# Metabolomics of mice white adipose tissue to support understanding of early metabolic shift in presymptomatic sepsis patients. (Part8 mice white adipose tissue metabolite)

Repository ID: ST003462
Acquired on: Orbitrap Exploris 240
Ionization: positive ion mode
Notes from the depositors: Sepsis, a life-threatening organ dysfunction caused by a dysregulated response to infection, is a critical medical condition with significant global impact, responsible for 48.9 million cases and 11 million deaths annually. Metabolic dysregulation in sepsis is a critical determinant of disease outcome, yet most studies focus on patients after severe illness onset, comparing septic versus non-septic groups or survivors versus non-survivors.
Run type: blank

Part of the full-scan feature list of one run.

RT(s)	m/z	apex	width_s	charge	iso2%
815	175.097	4.4e4	7	-	-
816	447.282	5.9e4	5	-	-
816	181.987	5.5e4	7	-	-
816	267.268	5.1e4	5	-	-
816	489.314	5.1e4	4	-	-
817	524.415	1.3e5	7	-	-
817	246.178	7.4e4	41	-	-
817	760.580	6.0e4	5	-	-
817	336.311	5.0e4	5	-	-
817	98.079	8.0e4	76	-	-
817	518.812	7.2e4	28	-	-
817	455.288	6.4e4	7	-	-
817	174.992	5.5e4	6	-	-
817	215.164	4.8e4	5	-	-
818	702.214	8.8e4	12	1	-
818	477.301	7.1e4	28	-	-
818	308.279	6.0e4	5	-	-
818	191.143	5.4e4	7	-	-
818	380.301	5.3e4	4	-	-
819	631.392	9.2e4	30	-	-
819	288.290	7.4e4	15	-	-
819	440.267	5.4e4	5	-	-
819	88.087	5.2e4	7	-	-
819	158.118	6.7e4	5	-	-
819	348.311	6.3e4	14	-	-
819	245.051	6.1e4	6	-	-
819	233.174	4.5e4	5	-	-
820	467.875	7.2e4	5	-	-
820	529.332	5.8e4	5	-	-
820	563.466	5.1e4	8	-	-
821	716.552	8.7e4	6	-	-
821	150.112	8.2e4	6	-	-
821	579.361	7.1e4	20	-	-
821	467.301	6.9e4	13	-	-
821	152.969	5.6e4	9	-	-
821	469.296	8.5e4	51	-	-
821	158.962	7.7e4	43	-	-
821	760.464	7.4e4	28	-	-
821	279.232	6.8e4	43	-	-
821	337.932	6.1e4	5	-	-
821	350.326	5.8e4	8	-	-
821	513.416	5.8e4	12	-	-
821	514.789	5.8e4	16	-	-
821	104.071	5.1e4	5	-	-
822	480.390	8.6e4	5	-	-
822	85.101	6.1e4	22	-	-
822	225.185	5.8e4	6	-	-
822	268.227	5.4e4	8	-	-
823	672.526	1.2e5	8	-	-
823	369.384	6.9e4	47	-	-
823	103.075	6.9e4	28	-	-
823	270.279	6.4e4	9	-	-
823	521.828	6.4e4	3	-	-
823	297.242	5.4e4	11	-	-
823	180.102	4.7e4	7	-	-
823	87.084	2.0e5	10	-	-
823	507.793	8.8e4	56	-	-
823	73.969	7.3e4	14	-	-
823	448.350	5.9e4	7	-	-
823	380.814	5.8e4	6	-	-
823	156.102	5.7e4	13	-	-
824	287.149	6.9e4	51	-	-
824	125.107	5.1e4	7	-	-
825	331.889	7.1e4	30	-	-
825	347.125	6.4e4	9	-	-
825	612.468	5.7e4	3	-	-
825	522.597	5.6e4	4	-	-
825	241.143	5.4e4	5	-	-
825	557.348	8.8e4	9	-	-
825	269.211	8.0e4	63	-	-
825	716.437	6.7e4	18	-	-
825	672.410	5.4e4	13	-	-
826	129.048	8.4e4	26	-	-
826	379.282	7.4e4	5	-	-
826	357.300	7.0e4	5	-	-
826	213.185	6.3e4	17	-	-
826	434.852	6.2e4	18	-	-
826	340.348	6.0e4	13	-	-
826	195.101	5.2e4	4	-	-
827	206.988	7.3e4	14	-	-
827	202.144	5.8e4	12	-	-
827	200.165	5.6e4	22	-	-
827	315.253	7.1e4	6	-	-
827	431.777	6.9e4	14	-	-
827	388.355	6.3e4	12	-	-
827	198.149	5.1e4	9	-	-
828	628.499	1.8e5	7	-	-
828	340.394	1.2e5	24	-	-
828	422.311	7.0e4	3	-	-
828	287.269	6.5e4	17	-	-
828	133.962	6.1e4	11	-	-
828	610.184	5.6e4	5	-	-
828	614.484	5.1e4	5	-	-
829	215.164	5.7e4	9	-	-
829	366.373	2.4e5	34	1	-
829	152.969	6.4e4	9	-	-
829	480.390	5.9e4	6	-	-
829	671.235	5.8e4	6	-	-
830	281.246	1.4e5	11	-	-
830	187.096	6.2e4	10	-	-
830	278.246	6.1e4	11	-	-
830	93.070	5.8e4	8	-	-
830	174.992	5.5e4	5	-	-
830	701.410	5.3e4	4	-	-
831	684.298	6.2e4	5	-	-
831	89.964	6.1e4	43	-	-
831	233.175	5.0e4	10	-	-
831	584.473	2.3e5	7	1	-
831	587.868	7.7e4	16	-	-
831	119.085	7.1e4	9	-	-
831	135.102	7.1e4	18	-	-
831	361.222	6.5e4	33	-	-
831	568.442	6.5e4	6	-	-
831	185.154	6.3e4	11	-	-
831	447.283	5.6e4	11	-	-
832	153.127	7.2e4	32	-	-
832	243.195	7.0e4	24	-	-
832	168.102	6.6e4	5	-	-
832	513.416	6.2e4	9	-	-
832	384.838	4.5e4	5	-	-
833	215.126	6.9e4	27	-	-
833	67.054	6.6e4	24	-	-
833	511.327	6.3e4	9	-	-
833	336.326	5.8e4	9	-	-
833	445.288	5.6e4	11	-	-
833	521.829	7.7e4	12	-	-
833	464.431	6.7e4	14	-	-
833	180.102	5.7e4	7	-	-
833	270.279	5.5e4	4	-	-
834	467.301	8.2e4	6	-	-
834	193.159	6.4e4	17	-	-
834	332.289	5.8e4	7	-	-
835	540.447	2.7e5	7	1	-
835	313.178	6.1e4	12	-	-
835	207.174	5.4e4	11	-	-
835	565.855	8.4e4	51	-	-
835	609.881	7.3e4	7	-	-
836	237.221	6.1e4	11	-	-
836	106.086	5.9e4	13	-	-
836	522.753	5.9e4	20	-	-
837	308.295	1.1e5	7	-	-
837	97.101	7.2e4	18	-	-
837	187.096	6.8e4	10	-	-
837	229.143	6.6e4	46	-	-
837	431.777	6.6e4	7	-	-
837	133.959	6.4e4	26	-	-
837	653.407	6.3e4	5	-	-
837	551.345	5.8e4	6	-	-
837	513.322	9.6e4	188	-	-
837	359.352	6.9e4	9	-	-
837	154.123	6.6e4	6	-	-
837	197.117	6.5e4	17	-	-
837	297.242	6.2e4	15	-	-
837	376.820	5.4e4	3	-	-
838	380.337	6.0e4	3	-	-
838	267.231	4.6e4	5	-	-
838	579.361	7.6e4	30	-	-
838	93.070	6.6e4	8	-	-
838	522.597	6.4e4	7	-	-
838	135.969	5.7e4	12	-	-
838	123.055	5.6e4	7	-	-
838	213.112	5.1e4	4	-	-
839	87.077	2.3e5	37	-	-
839	253.143	8.6e4	70	-	-
839	481.817	8.5e4	111	-	-
839	272.258	7.6e4	56	-	-
839	448.350	7.4e4	14	-	-
839	150.112	6.9e4	13	-	-
839	518.813	6.8e4	12	-	-
839	566.570	6.3e4	11	-	-
840	496.421	2.9e5	8	1	-
840	671.236	8.0e4	26	-	-
840	402.358	7.2e4	20	-	-
840	136.990	7.1e4	22	-	-
840	225.185	7.0e4	30	-	-
840	347.125	6.9e4	28	-	-
840	380.301	6.7e4	7	-	-
840	672.411	5.8e4	3	-	-
840	128.964	5.7e4	11	-	-
840	319.284	5.3e4	3	-	-
840	87.085	1.8e5	6	-	-
840	612.469	8.4e4	10	-	-
840	192.008	7.3e4	42	-	-
840	533.341	6.9e4	15	-	-
840	352.306	6.1e4	9	-	-
840	253.946	6.1e4	15	-	-
840	160.982	5.9e4	9	-	-
840	350.326	5.8e4	17	-	-
841	287.269	7.6e4	5	-	-
841	556.442	6.0e4	7	-	-
842	422.311	6.8e4	7	-	-
842	469.329	6.5e4	44	-	-
842	610.184	5.4e4	6	-	-
842	489.314	7.4e4	41	-	-
842	384.838	6.3e4	9	-	-
842	181.987	6.2e4	10	-	-
842	513.416	5.7e4	7	-	-
843	452.395	3.0e5	7	1	-
843	535.335	9.5e4	87	-	-
844	649.303	3.5e5	52	1	-
